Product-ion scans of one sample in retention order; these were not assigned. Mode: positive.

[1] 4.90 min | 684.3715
241.084 (49), 320.164 (49), 387.207 (40), 391.196 (78), 392.208 (60), 433.206 (45), 437.194 (161), 438.202 (136), 439.215 (60), 501.365 (61), 677.221 (48), 684.371 (999)

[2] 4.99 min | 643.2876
162.091 (21), 187.109 (25), 252.140 (34), 275.155 (21), 317.118 (25), 332.141 (20), 340.145 (20), 357.067 (20), 502.269 (23), 522.198 (33), 555.297 (23), 611.262 (85), 612.263 (56), 643.286 (999)

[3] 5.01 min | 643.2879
121.081 (56), 201.068 (47), 227.140 (40), 244.148 (52), 318.140 (47), 375.126 (48), 401.195 (55), 501.241 (39), 538.597 (48), 549.736 (52), 553.234 (57), 561.356 (53), 611.262 (66), 643.288 (999)

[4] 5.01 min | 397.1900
105.068 (134), 131.047 (406), 136.083 (67), 148.074 (147), 230.094 (67), 251.956 (68), 252.139 (392), 253.143 (148), 258.090 (196), 259.102 (90), 275.122 (62), 276.099 (306), 277.109 (118), 397.190 (999)

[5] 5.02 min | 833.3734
253.097 (68), 313.279 (47), 419.172 (999), 420.178 (442), 421.174 (59), 437.192 (73), 438.182 (107), 441.195 (48), 611.252 (50)

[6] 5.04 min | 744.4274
252.141 (82), 261.169 (75), 268.191 (156), 269.195 (71), 380.226 (105), 381.222 (103), 387.186 (85), 397.184 (73), 398.190 (100), 419.163 (75), 437.192 (127), 438.194 (146), 560.368 (72), 744.430 (999)

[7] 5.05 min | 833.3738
270.809 (79), 317.145 (81), 396.742 (87), 417.227 (72), 419.173 (999), 419.291 (55), 420.176 (366), 420.234 (72), 421.183 (188), 422.216 (73), 423.270 (56), 437.194 (114), 830.412 (81)

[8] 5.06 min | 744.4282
134.098 (63), 268.189 (98), 332.125 (71), 352.238 (51), 381.273 (80), 382.228 (67), 391.078 (53), 397.176 (59), 423.259 (114), 438.199 (215), 477.065 (48), 500.302 (58), 742.924 (57), 744.430 (999)

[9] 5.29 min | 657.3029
100.112 (31), 371.956 (35), 389.144 (43), 399.083 (39), 438.221 (32), 485.155 (36), 498.493 (41), 536.225 (29), 585.280 (107), 586.285 (56), 611.262 (126), 612.275 (88), 646.346 (41), 657.303 (999)

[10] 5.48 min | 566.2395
156.148 (82), 213.026 (69), 343.066 (326), 349.056 (75), 422.083 (68), 500.027 (53), 564.288 (77), 564.404 (46), 566.238 (999)

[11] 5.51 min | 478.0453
112.021 (697), 135.097 (104), 143.065 (832), 145.063 (138), 154.018 (879), 156.015 (999), 158.012 (120), 306.000 (214), 307.996 (91), 333.986 (194), 335.990 (166), 337.988 (99), 476.047 (300), 478.049 (336)

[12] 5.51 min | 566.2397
192.929 (74), 239.029 (75), 343.069 (160), 344.087 (75), 537.264 (63), 563.360 (62), 566.240 (999)

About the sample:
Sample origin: Cyanobacteria
Acquired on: maXis
Preparation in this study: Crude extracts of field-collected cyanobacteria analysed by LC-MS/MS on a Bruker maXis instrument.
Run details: material: field-collected marine cyanobacteria crude extract; method: maXis LC-MS/MS
Study: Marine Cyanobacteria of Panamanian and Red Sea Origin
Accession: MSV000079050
